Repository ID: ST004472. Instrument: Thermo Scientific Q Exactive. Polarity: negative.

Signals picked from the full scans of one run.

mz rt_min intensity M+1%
89.024 2.77 1.5e6 -
357.301 2.77 1.4e6 36
179.034 2.77 1.2e6 -
695.564 2.77 1.2e6 34
185.027 2.77 1.1e6 -
389.290 2.77 6.9e8 24
216.981 2.77 5.7e6 -
389.046 2.77 5.6e6 23
409.195 2.77 4.3e6 26
329.270 2.77 2.0e6 19
420.296 2.77 1.4e6 -
554.314 2.77 1.1e6 -
392.265 2.77 1.1e6 -
667.531 2.77 1.0e6 61
255.232 2.78 6.5e7 17
78.918 2.78 2.4e7 -
296.616 2.78 9.0e6 29
95.952 2.78 1.0e6 -
365.246 2.78 9.0e6 21
264.636 2.79 1.3e6 -
389.053 2.80 2.0e6 -
417.057 2.80 1.1e6 -
227.201 2.80 1.0e6 -
375.275 2.81 4.2e6 23
297.047 2.81 1.1e6 -
361.259 2.81 1.2e7 20
389.530 2.81 3.6e6 -
126.905 2.81 2.1e6 -
129.092 2.81 1.3e6 -
431.300 2.82 3.0e6 27
528.262 2.83 3.8e6 28
413.196 2.83 2.6e6 27
101.024 2.83 2.4e6 -
279.123 2.83 1.8e6 19
473.217 2.84 3.5e7 28
119.017 2.84 3.0e6 -
263.628 2.85 9.7e6 29
488.247 2.85 1.0e6 32
433.316 2.87 1.7e6 25
445.186 2.87 1.3e6 24
445.199 2.87 1.2e6 -
467.155 2.87 1.1e6 -
94.980 2.88 3.6e6 -
87.009 2.89 3.3e6 4
225.062 2.89 2.4e6 5
165.040 2.90 4.1e6 4
512.268 2.90 2.6e7 30
514.283 2.91 1.1e8 30
115.076 2.91 3.4e6 7
461.249 2.91 1.9e6 49
491.358 2.92 1.2e6 28
158.061 2.92 3.0e6 -
121.029 2.93 4.1e6 -
144.045 2.94 6.5e6 10
463.327 2.94 2.1e6 31
410.200 2.95 2.2e6 21
365.246 2.97 8.6e6 21
393.277 2.97 4.6e6 22
192.066 2.97 1.3e6 12
330.134 2.98 1.2e6 30
602.345 2.99 1.4e7 35
242.176 2.99 1.2e6 -
453.281 2.99 1.1e6 17
582.377 3.00 1.9e7 31
554.346 3.00 1.8e7 29
619.288 3.00 7.3e6 31
578.345 3.00 6.2e6 31
599.319 3.00 4.6e6 34
524.277 3.00 3.7e6 30
626.346 3.00 3.6e6 33
580.362 3.00 2.3e6 29
556.298 3.00 1.6e6 -
476.278 3.00 1.1e6 30
427.169 3.00 1.0e6 26
480.309 3.01 6.9e6 25
500.278 3.01 5.8e6 27
452.278 3.01 4.8e6 -
172.040 3.01 1.7e6 12
406.167 3.01 3.1e7 27
558.333 3.01 1.9e7 29
530.301 3.01 1.6e7 25
578.301 3.01 1.4e7 30
554.302 3.01 6.0e6 30
602.303 3.01 3.3e6 35
464.301 3.01 2.1e6 29
556.318 3.01 2.1e6 31
524.298 3.01 1.7e6 28
71.013 3.06 1.1e6 -
73.029 3.06 1.1e6 -
224.067 3.07 1.6e6 -
141.017 3.17 1.5e6 -
92.928 3.17 1.9e6 -
85.999 3.18 2.4e6 -
179.038 3.19 1.1e6 -
94.925 3.21 1.3e6 -
134.894 3.22 1.6e6 -
406.167 3.55 7.0e7 29
95.025 3.55 1.1e6 5
126.905 3.80 1.2e6 -
158.061 3.89 1.0e7 11
144.045 3.89 1.8e6 9
80.917 3.99 5.8e6 -
78.919 3.99 5.0e6 -
293.176 4.07 3.2e6 19
89.024 4.13 1.3e6 -
117.019 4.15 1.2e6 -
248.997 4.15 7.0e6 11
189.004 4.15 1.6e6 -
157.123 4.22 1.8e6 11
101.024 4.23 1.1e6 -
555.272 4.25 1.6e6 -
143.107 4.26 1.1e6 8
512.268 4.31 1.2e6 30
241.073 4.32 3.1e6 13
70.946 4.32 1.0e6 -
87.009 4.33 1.8e6 4
514.283 4.34 2.7e6 29
95.025 4.34 1.8e6 6
816.530 4.36 1.3e6 45
442.143 4.39 2.8e6 -
849.317 4.39 1.3e6 60
94.980 4.41 1.0e6 -
378.132 4.43 2.0e6 26
406.427 4.44 2.6e6 28
406.167 4.44 3.2e8 29
405.906 4.45 2.6e6 -
406.438 4.45 1.2e6 -
366.161 4.46 2.2e6 26
94.980 4.46 1.2e6 -
119.017 4.48 1.4e6 5
406.435 4.50 1.4e6 30
406.420 4.54 1.1e6 30
254.981 4.69 2.2e6 -
70.946 4.73 1.3e6 -
150.056 6.61 1.7e6 -
168.066 6.66 5.4e6 -
204.043 6.72 1.4e6 -
293.176 6.99 3.8e6 19
329.152 7.01 1.2e6 -
287.612 7.16 2.1e6 36
295.609 7.17 2.3e6 32
288.619 7.17 1.7e6 29
512.268 7.18 5.1e6 32
599.319 7.18 3.8e6 -
219.037 7.18 3.0e6 -
556.317 7.18 2.4e6 28
554.345 7.18 2.4e6 -
582.377 7.18 2.2e6 33
602.345 7.18 1.6e6 35
603.304 7.18 1.1e6 -
578.301 7.18 1.6e7 32
500.278 7.18 3.0e6 31
296.617 7.18 1.5e6 34
514.284 7.19 3.4e7 30
558.333 7.19 2.1e7 30
530.301 7.19 2.0e7 27
619.288 7.19 5.2e6 34
452.278 7.19 3.4e6 23
524.277 7.19 1.9e6 32
554.301 7.19 7.1e6 28
480.309 7.19 5.0e6 23
602.301 7.19 3.5e6 -
600.323 7.19 1.1e6 22
524.298 7.20 1.3e6 28
464.301 7.55 1.0e6 31
279.039 7.57 1.4e6 -
464.986 7.68 1.1e6 -
382.486 7.71 1.1e6 -
144.030 7.74 1.3e6 -
327.486 7.75 1.1e6 -
128.035 7.77 4.7e6 -
199.970 7.77 1.1e6 -
409.986 7.79 1.5e6 -
304.063 7.79 1.1e6 -
328.484 7.81 2.1e6 -
302.066 7.81 3.4e6 -
195.976 7.85 9.9e6 -
70.946 7.85 9.0e6 -
193.979 7.85 7.8e6 -
89.969 7.85 5.4e6 -
144.970 7.85 4.0e6 -
123.949 7.85 2.6e6 -
331.480 7.85 1.4e6 -
357.981 7.85 1.2e6 -
407.989 7.85 1.0e6 -
142.973 7.86 1.2e7 -
301.982 7.86 2.6e6 -
329.483 7.86 2.5e6 -
354.986 7.86 2.1e6 -
74.940 7.86 1.3e6 -
140.976 7.88 1.2e7 -
87.972 7.88 7.9e6 -
197.973 7.88 4.9e6 -
330.481 7.88 2.0e6 -
462.989 7.88 1.8e6 -
108.920 7.88 1.5e6 -
106.923 7.88 1.4e6 -
72.943 7.88 6.5e6 -
125.946 7.88 2.6e6 -
299.985 7.88 1.3e6 -
